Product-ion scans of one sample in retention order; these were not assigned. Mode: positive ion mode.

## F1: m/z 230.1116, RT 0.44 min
100.0362/7.5  139.0818/8.1  149.0458/9.9  162.0871/6.3  182.0031/7.5  189.0061/6.9  199.1097/9.0  203.8774/6.6
209.0171/9.9  230.1125/100.0

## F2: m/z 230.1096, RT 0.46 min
115.0751/10.0  153.0512/8.3  174.9795/8.6  181.0524/8.6  182.0317/9.0  185.0206/14.5  206.0652/7.6  206.1129/8.6
222.0195/9.0  230.1110/100.0

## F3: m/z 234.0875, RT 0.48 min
105.0308/34.2  139.0841/42.5  140.0420/100.0  165.0038/35.6  175.0448/43.8  178.9939/65.8  179.0188/34.2  189.0646/58.9
207.0566/41.1  218.0777/34.2

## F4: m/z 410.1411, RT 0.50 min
132.9514/9.5  203.0624/10.5  204.0668/100.0  205.0731/17.1  206.0619/10.5  236.0397/8.9  278.0993/10.5  294.9449/8.6
296.0624/8.2  410.1407/16.8

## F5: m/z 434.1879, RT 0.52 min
149.0560/12.9  177.0187/7.1  204.9949/7.4  237.0811/7.1  258.2011/6.9  278.0547/7.7  300.0576/6.9  303.0368/14.6
376.0858/7.4  434.1919/100.0

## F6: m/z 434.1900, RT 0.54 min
169.0907/7.2  254.0498/7.6  302.9824/6.2  317.0703/8.6  366.0200/6.2  384.9503/6.2  392.1785/13.2  395.9617/6.2
418.1861/9.0  434.1878/100.0

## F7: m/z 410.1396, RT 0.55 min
123.0387/8.3  136.0682/6.6  204.0669/100.0  205.0621/7.4  206.0674/11.1  247.0546/8.0  298.1140/6.9  305.0693/10.6
334.1977/10.0  410.1406/32.6

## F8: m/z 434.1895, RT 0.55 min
209.0220/8.1  231.0830/6.3  259.0751/11.1  276.9090/8.1  306.0281/7.4  306.1356/6.3  317.0842/6.5  325.1400/7.4
345.0642/7.0  434.1892/100.0

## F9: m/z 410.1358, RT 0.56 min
148.0622/8.8  202.0333/7.9  204.0668/100.0  239.0180/8.8  292.0773/8.8  299.0450/7.3  341.9933/7.3  371.0770/7.9
393.1449/7.6  410.1336/16.0

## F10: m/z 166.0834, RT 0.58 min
84.9572/13.0  86.9739/4.0  105.0259/4.3  120.0779/100.0  121.0799/9.2  125.9812/8.5  131.0538/6.9  153.0394/4.0
158.9682/3.6  166.0826/49.7

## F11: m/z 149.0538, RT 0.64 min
105.0327/12.8  125.0186/4.2  126.0361/8.2  132.0704/4.0  134.0397/6.1  136.9488/4.4  149.0571/100.0

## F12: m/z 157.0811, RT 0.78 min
78.9894/7.4  84.0415/7.1  111.0556/7.7  128.9406/4.8  133.9494/12.8  146.9585/8.6  148.9568/6.8  157.0815/100.0

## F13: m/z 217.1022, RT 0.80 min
105.0288/14.6  177.9544/5.9  180.0293/6.7  194.9291/5.9  195.0480/9.5  201.1088/7.4  203.0551/6.7  204.0517/8.2
215.0236/12.3  217.1024/100.0

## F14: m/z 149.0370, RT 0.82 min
84.9549/31.2  105.0285/100.0  108.0290/45.5  114.9672/36.3  131.9977/26.0

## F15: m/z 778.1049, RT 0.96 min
157.0788/100.0  158.0773/24.8  324.9801/8.3  382.6533/8.3  428.8099/8.3  489.0663/8.3  575.0409/11.7  632.4568/8.3
644.0251/20.0  644.9924/9.3

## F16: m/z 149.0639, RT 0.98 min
105.0301/100.0  134.5169/29.7

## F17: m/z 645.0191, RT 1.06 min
149.0522/33.8  286.9399/36.5  337.1136/43.3  367.8623/33.8  451.5134/37.8  466.0477/39.2  489.7116/50.0  573.8332/36.5
622.0295/63.5  645.0148/100.0

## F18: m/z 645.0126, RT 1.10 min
332.1658/54.0  337.1323/57.1  364.9218/49.2  395.0429/61.9  431.8615/61.9  528.8076/46.0  566.1195/50.8  613.3929/46.0
643.2361/100.0  645.0208/95.2

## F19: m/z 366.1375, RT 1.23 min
166.9978/19.3  192.9040/25.0  228.8677/23.9  249.0768/22.7  272.9885/20.4  273.0217/27.3  335.8951/21.6  340.8913/26.1
346.1595/20.4  366.1357/100.0

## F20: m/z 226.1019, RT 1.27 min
111.9801/6.7  113.9595/5.8  150.9546/11.9  160.1096/12.5  172.0536/7.7  172.9546/6.4  189.0577/10.3  191.0241/8.0
215.0660/12.5  226.1048/100.0

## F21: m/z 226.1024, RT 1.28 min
101.0517/11.8  105.0296/9.9  126.0482/8.2  149.0459/8.9  155.9944/8.9  170.9628/7.9  186.9524/16.8  204.9615/18.1
208.0964/7.9  226.1047/100.0

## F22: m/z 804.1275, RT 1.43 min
183.0977/100.0  184.0979/24.6  308.9141/7.3  337.1313/3.5  340.8319/3.7  402.0388/4.4  494.8986/3.5  604.4500/3.9
615.0170/3.5  644.0128/14.8

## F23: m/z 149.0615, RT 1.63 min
107.0536/72.7  128.0177/69.7  139.9873/100.0

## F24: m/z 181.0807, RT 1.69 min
113.9657/7.8  116.9357/5.6  141.9608/18.5  159.9665/10.7  181.0807/100.0

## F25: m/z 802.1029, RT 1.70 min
181.0817/100.0  183.0663/7.0  183.0982/51.3  453.0112/8.8  542.8228/9.7  603.0137/9.1  606.9402/7.3  608.8694/8.2
644.0073/34.0  699.6477/6.7

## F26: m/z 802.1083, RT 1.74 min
156.0616/8.1  181.0801/100.0  182.0872/20.8  183.0985/52.1  184.1060/13.7  337.0905/8.5  463.9959/8.1  501.0843/12.4
644.0135/27.0  645.0106/8.1

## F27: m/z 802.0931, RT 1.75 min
179.0710/5.3  181.0815/100.0  182.0859/20.8  183.0980/31.7  184.1103/5.3  490.1956/4.7  529.4735/4.7  644.0170/15.8
645.0044/6.4  705.9882/6.6

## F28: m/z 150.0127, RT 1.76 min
99.0019/67.6  101.0234/50.0  104.0024/64.7  122.0171/64.7  128.0107/70.6  131.9959/100.0  141.0627/67.6

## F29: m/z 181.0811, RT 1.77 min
124.9479/5.4  141.9547/10.4  159.9663/16.5  173.0445/5.7  181.0822/100.0

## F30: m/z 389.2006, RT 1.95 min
132.0965/10.4  165.0858/7.7  184.0415/8.0  185.0331/10.1  260.0412/11.6  265.1119/8.3  309.0319/11.0  316.9310/8.0
387.1770/14.8  389.1973/100.0

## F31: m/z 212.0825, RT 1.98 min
84.9552/19.2  109.0607/10.7  123.0540/10.7  126.0631/21.4  149.0533/34.4  150.0595/30.8  154.0582/100.0  194.1062/11.6
195.0633/12.1  196.0557/33.5

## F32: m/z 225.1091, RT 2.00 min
141.9592/5.3  153.9574/7.9  156.9790/6.3  170.0260/7.9  193.0573/7.1  207.0585/5.6  207.1147/5.0  209.1523/12.4
219.9888/4.2  225.1084/100.0

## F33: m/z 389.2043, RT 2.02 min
133.0792/7.2  193.0508/6.9  229.0512/6.4  257.0981/8.8  303.0878/7.7  334.1221/13.3  339.0059/6.7  355.9454/8.3
371.2068/8.3  389.2039/100.0

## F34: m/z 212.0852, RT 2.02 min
105.0263/45.4  126.0601/15.7  149.0560/100.0  154.0567/56.5  164.9277/16.7  168.0525/20.4  187.9576/19.4  195.0955/14.8
210.1312/36.1  212.0818/23.1

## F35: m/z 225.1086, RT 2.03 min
90.9453/3.5  111.9799/4.7  136.9285/4.0  159.9875/4.5  166.0515/4.8  179.1091/3.8  183.9093/4.0  184.9692/4.0
190.0249/4.1  225.1077/100.0

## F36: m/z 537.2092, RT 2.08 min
136.0723/3.0  151.0371/3.0  223.0924/3.2  225.1072/11.1  254.1059/3.6  285.0607/3.1  337.1042/100.0  338.1089/13.8
365.1316/5.3  492.1991/3.6

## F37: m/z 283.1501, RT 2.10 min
123.0444/71.1  217.0781/50.0  218.1600/61.5  223.0876/71.1  224.1051/50.0  229.1337/59.6  249.1320/59.6  255.9974/65.4
281.1203/65.4  281.1624/100.0

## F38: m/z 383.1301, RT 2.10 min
143.0682/10.0  183.0988/15.1  204.0871/9.0  223.1520/9.7  225.0742/11.7  257.0559/10.0  261.1025/9.7  303.0509/13.0
311.0029/9.0  383.1308/100.0

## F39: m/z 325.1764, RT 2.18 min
186.0227/8.0  207.1103/19.0  221.1410/8.9  222.1125/9.2  227.1148/9.2  245.0895/11.0  273.0401/10.7  288.1220/9.8
306.1345/10.7  325.1718/100.0

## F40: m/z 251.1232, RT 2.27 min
84.0729/4.9  138.0478/4.2  148.0164/4.6  153.0559/2.8  163.0790/3.9  199.1319/3.7  229.0576/4.0  236.0648/2.7
244.9511/7.6  251.1238/100.0

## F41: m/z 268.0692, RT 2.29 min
110.0676/71.8  169.0386/92.3  179.1254/61.6  203.0530/100.0  222.1078/76.9  249.1196/66.7  249.1589/79.5  251.0868/64.1
254.1199/84.6  256.0656/74.4

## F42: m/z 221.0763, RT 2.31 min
171.0367/9.8  172.0499/10.5  196.9522/5.1  203.0715/6.0  208.0501/8.6  221.0747/100.0

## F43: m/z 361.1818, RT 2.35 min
146.0550/9.5  195.1257/12.5  243.1426/8.6  288.1104/10.7  303.1444/26.0  315.1761/9.5  325.1431/10.7  331.0858/9.2
359.1288/12.8  361.1823/100.0

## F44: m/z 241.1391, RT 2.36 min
113.0551/9.3  126.0533/7.3  137.0927/8.1  172.1405/8.3  205.1241/7.3  207.1365/11.4  207.9880/6.8  219.0337/8.6
221.0868/10.1  241.1389/100.0

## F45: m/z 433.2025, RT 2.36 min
162.0700/7.2  207.0629/13.6  227.1705/7.9  250.0907/8.9  299.1070/9.7  303.0894/8.2  317.1534/7.4  354.1967/7.7
431.2453/8.4  433.2017/100.0

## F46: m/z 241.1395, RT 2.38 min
81.0271/7.0  95.0482/9.1  149.0533/16.4  159.0076/8.4  165.0467/5.6  168.0962/5.2  182.9913/8.7  199.1079/7.7
205.1143/5.2  241.1409/100.0

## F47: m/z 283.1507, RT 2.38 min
177.0479/7.2  191.0572/6.8  201.0883/5.9  249.1415/7.7  251.0805/6.5  252.1018/6.5  257.0727/6.1  257.1455/8.3
279.0689/9.0  283.1477/100.0

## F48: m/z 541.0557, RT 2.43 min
156.0088/18.4  269.1432/7.8  271.0307/100.0  271.1117/5.8  271.9989/5.6  272.0351/15.3  273.0312/10.0  283.1483/11.7
538.2435/6.6  539.2068/4.8

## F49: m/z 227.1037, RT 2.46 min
93.0735/8.3  151.0615/9.5  166.0412/9.2  180.1006/12.0  198.0328/9.2  204.0254/9.2  205.0811/10.4  208.0954/18.4
209.1417/10.7  227.1018/100.0

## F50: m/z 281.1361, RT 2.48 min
121.0619/27.6  123.0309/16.7  157.0283/18.4  165.0588/15.5  205.0736/14.9  209.0616/16.1  213.1237/18.4  232.0129/23.0
265.1434/100.0  265.1714/21.8

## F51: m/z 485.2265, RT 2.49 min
283.1506/4.9  301.1886/3.7  423.2259/16.8  424.2317/8.7  462.6858/4.7  467.2202/7.9  481.2673/3.8  482.2652/100.0
483.2692/40.4  485.2301/9.7

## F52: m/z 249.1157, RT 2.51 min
111.0796/3.1  189.0464/4.5  191.0244/4.0  192.0916/5.0  206.0184/2.8  213.1192/3.9  227.1081/4.8  231.1208/3.8
233.0671/7.1  249.1165/100.0

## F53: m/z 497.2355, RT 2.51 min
143.1104/6.2  157.0532/7.4  264.1005/6.0  267.1545/6.2  274.1494/6.0  337.1107/6.9  494.2360/6.4  495.2044/6.5
495.2459/10.9  497.2369/100.0

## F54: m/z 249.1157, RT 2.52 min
132.0529/7.3  183.0780/6.1  189.0864/9.5  216.0799/6.3  219.0943/6.3  225.1560/7.7  225.8789/9.1  229.1014/6.5
231.1204/9.9  249.1140/100.0

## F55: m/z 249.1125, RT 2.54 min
124.0524/10.5  174.0537/9.7  177.0561/12.2  187.0646/15.4  193.0785/9.3  205.1547/10.1  220.0876/10.1  231.0545/8.9
237.0747/9.7  249.1141/100.0

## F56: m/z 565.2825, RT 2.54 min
184.0407/1.7  249.0736/1.5  337.1036/11.0  338.1115/2.6  387.1325/1.3  503.2978/1.4  527.1592/2.0  563.1329/5.4
563.2673/2.1  565.2841/100.0

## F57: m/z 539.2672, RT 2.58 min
151.0224/1.0  281.0825/0.8  323.0940/0.8  337.1082/2.7  358.7068/0.8  379.2752/1.1  430.7077/0.8  461.3106/1.3
481.2616/2.9  539.2681/100.0

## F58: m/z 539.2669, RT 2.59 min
207.0756/1.8  269.1763/1.8  295.0573/1.9  337.1070/2.9  387.7324/1.9  481.2620/6.8  482.3059/1.9  537.2468/4.5
537.2899/6.1  539.2678/100.0

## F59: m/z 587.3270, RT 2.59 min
133.0816/17.8  155.0687/8.8  177.1058/11.7  313.0309/8.0  541.2372/15.8  547.6556/8.6  584.1867/9.4  585.2018/9.6
585.2913/100.0  587.3328/56.7

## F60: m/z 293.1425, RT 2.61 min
166.0926/1.6  183.0743/1.8  189.0393/1.7  218.0953/1.3  227.0950/2.4  251.0796/2.4  271.1306/6.5  272.1339/1.3
277.0956/2.8  293.1421/100.0

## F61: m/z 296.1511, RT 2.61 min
120.0434/3.6  126.0866/6.2  223.0803/2.2  241.0575/2.1  264.1279/2.2  267.7952/2.7  279.1132/2.4  288.1834/2.5
294.1498/14.0  296.1496/100.0

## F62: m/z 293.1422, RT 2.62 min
177.0808/2.7  189.0436/2.1  196.1281/2.6  233.0723/2.5  249.1128/2.2  250.1503/2.4  251.0818/3.0  271.1301/6.4
277.0898/4.0  293.1434/100.0

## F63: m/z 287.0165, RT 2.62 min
96.0371/5.1  108.0390/6.6  130.0124/5.4  133.0558/3.1  144.0752/2.5  156.0094/100.0  157.0111/14.7  158.0078/6.8
285.0190/20.2  287.0168/30.4

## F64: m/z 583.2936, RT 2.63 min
267.1559/11.0  268.1579/2.0  281.1302/2.6  285.0168/1.4  337.1034/10.3  338.1093/4.6  525.2795/5.7  526.2915/3.0
527.2913/1.3  583.2955/100.0

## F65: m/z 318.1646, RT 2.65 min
133.0527/0.8  149.0607/1.2  150.0610/0.8  164.1038/0.6  191.1408/0.6  233.0686/0.6  315.6570/0.8  316.1537/4.0
316.6567/1.4  318.1642/100.0

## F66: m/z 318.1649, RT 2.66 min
149.0536/1.9  150.0625/5.1  151.0331/2.7  151.0572/1.8  199.0893/2.1  299.0958/2.8  315.1542/2.4  316.1509/4.4
316.6561/4.0  318.1650/100.0

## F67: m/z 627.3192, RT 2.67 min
365.1402/0.7  366.1932/0.7  432.1380/0.9  501.1176/0.7  525.3039/0.9  569.3175/3.3  624.0386/4.6  625.0400/0.6
625.3009/0.9  627.3204/100.0

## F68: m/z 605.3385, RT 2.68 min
89.0525/11.1  103.0344/19.3  133.0820/100.0  177.1110/41.2  221.1327/11.1  337.1010/16.9  365.1394/12.7  591.3234/16.7
591.3611/34.6  605.3419/30.0

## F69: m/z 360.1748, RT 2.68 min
123.0772/6.5  137.0550/8.8  165.0891/8.5  223.0979/6.9  275.0865/6.9  325.1273/7.8  357.6691/16.4  358.1785/13.4
358.2497/6.7  360.1748/100.0

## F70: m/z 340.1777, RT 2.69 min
338.1072/2.4  338.1737/3.6  338.6763/1.0  340.1776/100.0

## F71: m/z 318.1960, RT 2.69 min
80.0498/22.4  89.0551/100.0  90.0574/7.5  102.0637/27.4  124.0772/38.9  133.0827/89.0  134.0856/10.6  146.0927/9.3
155.0951/25.7  177.1100/34.5

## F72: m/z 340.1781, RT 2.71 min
89.0555/0.8  133.0840/1.5  144.0746/1.4  163.0742/1.6  166.0883/0.7  181.0486/0.7  337.1717/1.3  338.1051/3.6
338.1676/3.3  340.1778/100.0

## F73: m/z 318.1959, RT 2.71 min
87.0381/18.3  89.0560/86.8  102.0648/23.3  124.0772/31.9  133.0835/100.0  146.0941/16.3  150.0594/15.2  155.0948/23.1
177.1113/34.7  221.1361/22.8

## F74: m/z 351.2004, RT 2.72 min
89.0552/100.0  122.0601/7.9  133.0826/64.0  144.0744/64.1  166.0869/61.6  177.1100/37.2  188.1014/41.9  210.1158/17.4
221.1367/9.6  232.1278/8.0

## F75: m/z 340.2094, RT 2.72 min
80.0490/21.4  87.0398/7.5  89.0550/91.1  102.0630/36.4  124.0771/32.5  133.0825/100.0  146.0924/16.2  155.0974/32.4
177.1100/40.2  199.1232/7.3

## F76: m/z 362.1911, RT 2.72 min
89.0557/1.5  133.0815/0.6  144.0742/0.8  166.0878/0.6  177.1078/0.6  359.6837/1.8  360.1836/2.5  360.6877/1.0
362.1907/100.0

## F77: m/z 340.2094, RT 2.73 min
80.0491/21.3  89.0548/100.0  102.0635/32.8  124.0754/25.0  133.0825/92.0  134.0861/10.0  155.0959/33.7  177.1104/48.0
221.1346/8.4  338.1101/7.9

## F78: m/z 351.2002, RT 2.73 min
89.0548/100.0  122.0596/11.1  133.0824/66.3  144.0743/63.3  166.0877/64.1  177.1102/41.5  188.1008/23.5  210.1154/12.0
221.1343/12.0  310.0880/22.5

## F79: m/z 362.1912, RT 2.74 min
89.0552/1.0  133.0813/0.9  177.1092/1.0  188.1005/1.0  351.2032/0.7  359.1819/0.8  359.6816/1.9  360.1870/2.7
360.6859/0.7  362.1915/100.0

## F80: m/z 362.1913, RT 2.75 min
80.0494/17.3  89.0548/82.5  102.0636/25.9  124.0764/22.9  133.0825/72.3  146.0922/11.5  155.0971/24.5  177.1101/43.1
221.1378/11.7  362.1910/100.0

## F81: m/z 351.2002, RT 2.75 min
89.0563/69.0  133.0817/100.0  144.0726/72.7  166.0885/76.4  177.1078/51.7  181.0966/22.1  221.1381/30.2  310.0876/41.7
349.1641/21.4  351.2020/30.2

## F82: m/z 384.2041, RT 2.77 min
89.0555/1.0  133.0823/1.3  144.0723/0.9  166.0892/0.6  177.1103/0.6  188.1022/0.6  373.2129/0.8  381.6988/2.8
382.1967/2.5  384.2044/100.0

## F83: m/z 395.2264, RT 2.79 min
89.0552/100.0  133.0826/80.5  144.0737/88.4  166.0874/96.1  177.1098/48.7  188.1018/64.1  210.1131/33.5  221.1367/17.4
232.1283/25.3  395.2227/19.9

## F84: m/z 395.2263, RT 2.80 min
89.0550/100.0  133.0822/80.7  144.0743/83.0  155.0980/10.7  166.0880/92.7  177.1099/36.1  188.1005/65.3  210.1149/36.7
221.1366/27.1  232.1303/18.5

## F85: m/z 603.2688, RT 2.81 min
177.1154/2.6  227.0546/6.2  245.0683/16.1  263.0789/9.9  305.1555/3.9  415.1622/100.0  416.1696/17.0  417.1657/3.6
433.1700/2.8  567.3099/2.8

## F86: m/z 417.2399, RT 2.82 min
89.0554/100.0  133.0824/77.8  144.0745/78.4  166.0878/91.7  177.1104/42.8  188.1011/67.2  210.1141/42.0  221.1366/16.5
232.1280/22.9  417.2390/17.1

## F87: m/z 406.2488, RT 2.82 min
80.0499/13.0  89.0550/85.3  102.0639/20.6  124.0771/28.9  133.0828/100.0  146.0919/12.8  155.0963/39.9  177.1096/57.1
199.1232/20.3  221.1365/13.5

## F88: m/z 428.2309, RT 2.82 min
89.0546/1.3  133.0818/1.9  144.0750/1.4  166.0890/1.8  188.1018/1.6  210.1159/1.1  425.2201/1.9  425.7222/5.7
426.2253/1.8  428.2307/100.0

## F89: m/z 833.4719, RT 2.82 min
133.0809/1.0  413.2374/0.6  829.5297/1.3  830.5351/1.1  831.2307/0.8  833.4724/100.0

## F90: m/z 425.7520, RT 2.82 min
89.0552/82.7  133.0823/84.8  144.0720/56.5  166.0877/100.0  177.1077/42.4  188.1005/74.2  210.1155/43.1  232.1304/32.7
254.1409/45.0  417.2407/59.7

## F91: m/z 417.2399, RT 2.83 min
89.0550/84.7  133.0826/100.0  144.0735/75.6  155.0970/14.7  166.0879/96.4  177.1087/50.1  188.1001/77.7  210.1152/45.0
221.1376/26.9  232.1280/21.5

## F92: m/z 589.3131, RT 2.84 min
89.0547/10.2  133.0822/15.6  155.0688/3.4  177.1086/12.0  578.3193/4.3  578.8235/5.1  586.3019/23.6  586.8122/9.6
587.3079/5.5  589.3112/100.0

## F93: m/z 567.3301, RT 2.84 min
87.0393/25.0  89.0540/68.9  111.0395/31.4  133.0846/100.0  177.1120/51.9  283.1735/25.8  305.1350/25.8  545.3044/26.1
564.2878/50.0  564.7890/28.0

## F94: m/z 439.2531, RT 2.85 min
89.0551/100.0  133.0823/85.5  144.0739/89.7  166.0874/98.1  177.1096/66.7  188.1014/82.5  210.1154/43.7  221.1373/27.9
232.1303/34.5  439.2528/19.6

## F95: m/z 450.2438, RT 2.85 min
89.0563/2.0  133.0816/1.9  144.0749/2.2  166.0894/2.7  177.1087/1.7  439.2541/2.8  447.2380/4.1  447.7344/5.0
448.2378/1.8  450.2440/100.0

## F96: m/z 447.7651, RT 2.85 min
89.0549/39.0  133.0827/100.0  144.0733/36.7  166.0873/64.3  177.1084/36.7  188.1009/64.9  210.1182/38.0  232.1268/26.1
439.2550/61.5  439.7506/27.2

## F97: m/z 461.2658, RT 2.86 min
89.0550/100.0  133.0829/77.7  144.0735/62.5  166.0878/71.9  177.1095/44.3  188.1011/50.5  210.1146/39.4  221.1362/27.2
232.1272/29.6  254.1398/17.7

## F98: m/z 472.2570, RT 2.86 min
89.0551/2.3  133.0825/2.8  144.0736/2.4  188.1011/2.2  210.1174/1.9  461.2675/2.7  469.2462/8.3  469.7478/5.3
470.2501/2.3  472.2567/100.0

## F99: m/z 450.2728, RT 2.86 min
89.0549/80.4  102.0637/20.0  124.0779/12.9  133.0827/100.0  146.0910/12.4  155.0959/40.4  168.1047/12.1  177.1097/54.1
199.1240/33.1  221.1373/22.3

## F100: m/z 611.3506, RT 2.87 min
89.0546/40.4  133.0827/100.0  177.1075/31.9  239.1499/27.8  283.1761/14.1  287.1454/14.7  600.3305/19.6  608.3135/47.0
608.8201/40.8  609.3240/36.6

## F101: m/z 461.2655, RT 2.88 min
89.0552/92.4  133.0824/100.0  144.0741/68.9  166.0868/73.7  177.1108/52.4  188.1014/85.9  210.1137/40.5  221.1352/30.4
232.1274/26.2  461.2649/22.5

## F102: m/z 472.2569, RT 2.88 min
89.0542/6.3  133.0815/4.5  144.0746/2.9  177.1108/3.3  188.1031/3.4  461.2694/4.0  469.2479/6.8  469.7515/6.4
470.2485/3.3  472.2566/100.0

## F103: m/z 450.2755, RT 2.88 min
89.0552/68.3  102.0633/29.8  124.0768/15.8  133.0828/100.0  146.0929/12.9  155.0970/20.6  177.1092/40.1  199.1228/17.1
221.1387/12.2  243.1497/5.9

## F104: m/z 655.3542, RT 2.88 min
89.0544/4.4  133.0823/5.3  338.1060/3.4  644.3558/4.8  644.8606/2.4  652.3405/20.7  652.8492/12.3  653.3459/7.2
653.8512/2.8  655.3517/100.0

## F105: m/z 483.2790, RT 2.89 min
89.0553/100.0  133.0826/94.0  144.0742/57.6  166.0863/62.1  177.1104/50.4  188.1012/38.7  210.1128/37.4  221.1386/23.7
232.1271/33.1  483.2752/17.9

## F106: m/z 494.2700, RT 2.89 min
144.0731/2.1  151.0367/2.3  166.0870/2.6  188.1016/2.0  254.1416/2.8  483.2816/3.8  491.2624/9.3  491.7596/4.5
492.2631/3.3  494.2695/100.0

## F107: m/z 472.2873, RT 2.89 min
80.0504/18.1  89.0551/92.3  124.0771/29.4  133.0831/100.0  146.0923/15.6  155.0962/40.2  177.1108/68.7  199.1228/25.4
221.1365/28.3  469.2547/15.0

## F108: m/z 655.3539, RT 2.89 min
89.0553/7.9  133.0818/19.5  177.1095/8.7  239.1477/3.9  338.1073/3.7  644.8619/6.7  652.3417/18.9  652.8481/11.6
653.3455/10.8  655.3514/100.0

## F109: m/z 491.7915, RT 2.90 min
89.0561/64.7  133.0835/100.0  144.0756/61.8  166.0875/53.0  188.0997/51.6  254.1399/51.2  412.3225/51.2  483.2779/90.1
483.7750/52.0  489.2607/45.6

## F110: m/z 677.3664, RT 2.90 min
89.0558/4.7  133.0840/7.9  177.1096/3.3  365.1367/2.4  666.3741/7.0  666.8763/5.7  674.3567/18.9  674.8615/17.6
675.3625/6.1  677.3642/100.0

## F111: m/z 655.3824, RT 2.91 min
89.0563/82.5  133.0825/100.0  177.1108/55.3  239.1481/49.4  331.1999/32.5  337.1059/66.0  338.1063/59.1  652.3398/97.5
652.8456/67.8  653.3524/77.5

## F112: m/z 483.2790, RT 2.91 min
89.0532/55.2  133.0828/100.0  134.0827/19.8  144.0754/22.5  166.0866/63.8  177.1121/54.4  188.1007/39.5  210.1165/21.0
232.1213/22.8  464.8863/19.0

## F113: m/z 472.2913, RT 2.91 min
89.0546/95.3  124.0795/42.3  133.0835/95.6  146.0912/29.7  155.0958/76.4  177.1099/100.0  199.1247/28.3  261.1035/21.0
469.2683/34.7  469.7498/21.9

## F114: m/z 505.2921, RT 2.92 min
89.0550/40.6  133.0829/27.5  144.0734/24.3  177.1104/31.3  210.1152/23.8  232.1281/15.9  267.0532/40.0  295.0482/100.0
313.0578/60.6  459.1313/24.7

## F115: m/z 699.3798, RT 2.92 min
89.0541/4.9  133.0832/8.0  177.1099/5.7  301.0945/3.6  327.2008/3.7  493.1740/4.0  696.3670/24.3  696.8746/10.8
697.3712/8.3  699.3773/100.0

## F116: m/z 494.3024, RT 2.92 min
89.0551/71.1  133.0826/100.0  177.1090/46.7  249.0442/25.4  267.0540/53.7  283.0860/28.1  285.0653/59.3  301.0953/63.7
303.0292/73.0  459.1353/64.8

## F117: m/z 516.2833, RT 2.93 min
89.0543/9.2  133.0821/22.6  155.0963/9.2  177.1095/19.7  188.1019/4.4  199.1218/7.4  243.1515/4.1  505.2899/3.5
513.2817/6.1  516.2825/100.0

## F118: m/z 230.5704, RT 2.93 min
105.0295/100.0  106.0314/11.6  149.0576/25.9  150.0610/16.5  160.9882/22.9  163.0255/20.7  178.9987/36.0  197.0111/32.3
207.0528/21.8  215.0213/19.3

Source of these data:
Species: Homo sapiens
MS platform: maXis
This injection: material: feces; clinical group: healthy
Data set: DrugMetabolism
